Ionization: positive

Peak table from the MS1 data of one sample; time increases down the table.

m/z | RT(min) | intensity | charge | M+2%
113.963 | 0.10 | 5.6e1 | - | -
145.929 | 0.12 | 2.3e1 | - | -
145.932 | 0.20 | 2.8e1 | - | -
186.956 | 0.21 | 2.7e1 | - | -
145.933 | 0.29 | 2.7e1 | - | -
143.961 | 0.30 | 2.3e1 | - | -
145.927 | 0.38 | 2.6e1 | - | -
186.957 | 0.53 | 3.1e1 | - | -
128.952 | 0.54 | 3.4e1 | - | -
145.932 | 0.56 | 2.7e1 | - | -
143.957 | 0.57 | 1.9e1 | - | -
117.936 | 0.60 | 2.1e1 | - | -
130.969 | 0.64 | 2.9e1 | - | -
146.165 | 0.68 | 6.1e1 | - | -
123.041 | 0.70 | 4.3e1 | - | -
839.834 | 0.70 | 3.7e1 | - | -
944.788 | 0.70 | 2.1e1 | - | -
583.882 | 0.71 | 8.0e1 | - | -
726.860 | 0.71 | 7.7e1 | - | -
756.837 | 0.71 | 7.5e1 | - | -
100.025 | 0.71 | 6.8e1 | - | -
556.860 | 0.71 | 6.7e1 | - | -
451.905 | 0.71 | 6.4e1 | - | -
753.857 | 0.71 | 6.4e1 | - | -
585.883 | 0.71 | 6.3e1 | - | -
841.835 | 0.71 | 6.2e1 | - | -
752.846 | 0.71 | 6.0e1 | - | -
683.822 | 0.71 | 5.4e1 | - | -
297.941 | 0.71 | 4.6e1 | - | -
840.833 | 0.71 | 4.6e1 | - | -
680.828 | 0.71 | 4.4e1 | - | -
105.005 | 0.71 | 4.4e1 | - | -
354.932 | 0.71 | 4.1e1 | - | -
152.038 | 0.71 | 3.0e1 | - | -
110.545 | 0.71 | 3.0e1 | - | -
813.826 | 0.71 | 2.9e1 | 2 | -
570.836 | 0.71 | 2.8e1 | - | -
982.814 | 0.71 | 2.7e1 | - | -
1097.775 | 0.71 | 2.7e1 | - | -
940.780 | 0.71 | 2.4e1 | - | -
998.791 | 0.71 | 2.4e1 | - | -
838.850 | 0.71 | 2.1e1 | - | -
971.292 | 0.71 | 2.1e1 | - | -
1000.766 | 0.71 | 2.0e1 | - | -
145.942 | 0.71 | 2.0e1 | - | -
755.356 | 0.71 | 2.0e1 | - | -
1184.747 | 0.71 | 1.7e1 | - | -
871.813 | 0.72 | 7.8e1 | 1 | -
481.850 | 0.72 | 7.1e1 | - | -
728.847 | 0.72 | 6.6e1 | - | -
110.316 | 0.72 | 6.3e1 | - | -
785.809 | 0.72 | 6.1e1 | - | -
442.867 | 0.72 | 6.0e1 | - | -
727.850 | 0.72 | 5.9e1 | - | -
256.939 | 0.72 | 5.7e1 | - | -
786.803 | 0.72 | 5.6e1 | 1 | -
758.820 | 0.72 | 5.4e1 | - | -
899.790 | 0.72 | 5.2e1 | 1 | -
443.871 | 0.72 | 5.1e1 | - | -
675.817 | 0.72 | 5.1e1 | - | -
110.680 | 0.72 | 4.6e1 | - | -
500.897 | 0.72 | 4.5e1 | - | -
133.000 | 0.72 | 4.3e1 | - | -
729.836 | 0.72 | 4.2e1 | - | -
115.987 | 0.72 | 4.1e1 | - | -
866.835 | 0.72 | 4.1e1 | - | -
129.041 | 0.72 | 3.9e1 | - | -
130.022 | 0.72 | 3.6e1 | - | -
538.881 | 0.72 | 3.6e1 | - | -
814.802 | 0.72 | 3.6e1 | - | -
117.948 | 0.72 | 3.1e1 | - | -
606.859 | 0.72 | 2.6e1 | - | -
886.786 | 0.72 | 2.5e1 | - | -
771.828 | 0.72 | 2.4e1 | - | -
1056.770 | 0.72 | 2.2e1 | - | -
828.800 | 0.72 | 2.2e1 | - | -
1170.730 | 0.72 | 2.1e1 | - | -
1114.755 | 0.72 | 1.9e1 | - | -
529.868 | 0.73 | 6.0e1 | - | -
482.855 | 0.73 | 5.1e1 | - | -
327.893 | 0.73 | 4.3e1 | - | -
116.988 | 0.73 | 3.6e1 | - | -
110.264 | 0.73 | 3.4e1 | - | -
617.845 | 0.73 | 3.1e1 | - | -
884.790 | 0.73 | 2.5e1 | - | -
984.288 | 0.73 | 2.4e1 | 2 | -
560.836 | 0.73 | 2.4e1 | - | -
149.953 | 0.73 | 2.3e1 | - | -
328.894 | 0.73 | 2.0e1 | - | -
884.304 | 0.73 | 2.0e1 | - | -
1128.742 | 0.73 | 1.9e1 | - | -
329.895 | 0.73 | 1.7e1 | - | -
757.839 | 0.74 | 7.8e1 | - | -
652.837 | 0.74 | 2.7e1 | - | -
856.804 | 0.74 | 2.1e1 | - | -
214.847 | 0.83 | 6.2e1 | - | -
120.065 | 0.85 | 5.7e1 | - | -
397.854 | 0.85 | 5.7e1 | - | -
131.053 | 0.85 | 5.7e1 | - | -
252.974 | 0.86 | 6.4e1 | - | -
300.056 | 0.86 | 5.0e1 | - | -
388.896 | 0.86 | 2.8e1 | - | -
215.018 | 0.87 | 7.6e1 | - | -
203.049 | 0.87 | 4.6e1 | - | -
350.772 | 0.87 | 1.9e1 | - | -
513.112 | 0.90 | 6.0e1 | - | -
432.169 | 0.92 | 4.8e1 | - | -
885.242 | 0.93 | 8.0e1 | - | -
677.173 | 0.93 | 7.0e1 | - | -
219.096 | 0.93 | 6.7e1 | - | -
338.096 | 0.93 | 5.6e1 | - | -
382.313 | 0.93 | 5.4e1 | - | -
783.198 | 0.93 | 5.1e1 | - | -
204.086 | 0.93 | 3.7e1 | - | -
136.062 | 0.94 | 7.4e1 | - | -
1579.474 | 0.94 | 7.3e1 | - | -
613.155 | 0.94 | 6.8e1 | - | -
322.082 | 0.94 | 6.7e1 | - | -
146.091 | 0.94 | 6.2e1 | - | -
867.775 | 0.94 | 5.9e1 | - | -
1921.587 | 0.94 | 5.3e1 | - | -
712.183 | 0.94 | 5.1e1 | - | -
1569.460 | 0.94 | 3.5e1 | - | -
381.543 | 0.95 | 8.0e1 | - | -
1067.313 | 0.95 | 7.5e1 | - | -
134.044 | 0.95 | 6.4e1 | - | -
261.048 | 0.95 | 5.8e1 | - | -
576.099 | 0.95 | 4.1e1 | - | -
776.108 | 0.96 | 5.4e1 | - | -
396.037 | 0.96 | 4.8e1 | - | -
354.099 | 0.96 | 4.7e1 | - | -
275.994 | 0.96 | 3.1e1 | - | -
1241.170 | 0.96 | 3.8e1 | - | -
210.942 | 0.96 | 3.5e1 | - | -
102.054 | 0.96 | 2.6e1 | - | -
1239.184 | 0.97 | 6.1e1 | - | -
965.169 | 0.97 | 4.8e1 | - | -
143.033 | 0.98 | 3.2e1 | - | -
174.887 | 0.98 | 3.1e1 | - | -
661.017 | 0.98 | 2.9e1 | - | -
517.994 | 0.98 | 2.6e1 | - | -
570.121 | 0.98 | 2.5e1 | - | -
169.012 | 0.99 | 7.1e1 | - | -
522.923 | 0.99 | 6.4e1 | - | -
518.997 | 0.99 | 4.3e1 | - | -
601.072 | 0.99 | 2.3e1 | - | -
501.023 | 1.00 | 4.4e1 | - | -
416.877 | 1.00 | 2.4e1 | - | -
318.899 | 1.00 | 2.3e1 | - | -
571.119 | 1.00 | 2.1e1 | - | -
995.025 | 1.01 | 2.9e1 | - | -
264.022 | 1.01 | 2.8e1 | - | -
799.109 | 1.02 | 4.3e1 | - | -
897.061 | 1.02 | 3.5e1 | - | -
860.122 | 1.02 | 2.5e1 | - | -
843.147 | 1.03 | 3.9e1 | - | -
489.184 | 1.04 | 5.5e1 | - | -
798.122 | 1.04 | 2.3e1 | - | -
591.007 | 1.04 | 2.1e1 | - | -
396.028 | 1.05 | 3.8e1 | - | -
543.132 | 1.05 | 3.1e1 | - | -
738.158 | 1.05 | 2.8e1 | - | -
455.098 | 1.05 | 2.7e1 | - | -
781.136 | 1.05 | 1.7e1 | - | -
490.177 | 1.06 | 4.6e1 | - | -
385.084 | 1.06 | 2.6e1 | - | -
558.078 | 1.06 | 2.0e1 | - | -
134.046 | 1.07 | 4.4e1 | - | -
397.039 | 1.08 | 1.7e1 | - | -
463.060 | 1.09 | 3.0e1 | - | -
230.989 | 1.09 | 2.4e1 | - | -
499.107 | 1.11 | 4.6e1 | - | -
265.014 | 1.11 | 3.3e1 | - | -
189.037 | 1.12 | 1.9e1 | - | -
475.177 | 1.12 | 1.8e1 | - | -
147.074 | 1.13 | 5.9e1 | - | -
501.014 | 1.13 | 1.8e1 | - | -
247.041 | 1.14 | 7.1e1 | - | -
277.970 | 1.14 | 4.9e1 | - | -
275.989 | 1.14 | 2.7e1 | - | -
174.891 | 1.14 | 1.7e1 | - | -
244.986 | 1.14 | 1.6e1 | - | -
175.120 | 1.15 | 3.6e1 | - | -
499.113 | 1.15 | 3.5e1 | - | -
275.014 | 1.18 | 4.2e1 | - | -
169.015 | 1.18 | 1.8e1 | - | -
155.031 | 1.18 | 1.7e1 | - | -
147.077 | 1.19 | 5.7e1 | - | -
141.960 | 1.19 | 1.9e1 | - | -
527.152 | 1.22 | 2.2e1 | - | -
314.072 | 1.23 | 2.0e1 | - | -
268.947 | 1.24 | 2.0e1 | - | -
230.989 | 1.25 | 4.4e1 | - | -
277.100 | 1.29 | 5.9e1 | - | -
460.198 | 1.32 | 4.8e1 | - | -
130.087 | 1.33 | 3.1e1 | - | -
112.049 | 1.34 | 3.9e1 | - | -
136.061 | 1.34 | 3.5e1 | - | -
588.069 | 1.34 | 2.6e1 | - | -
115.036 | 1.34 | 2.3e1 | - | -
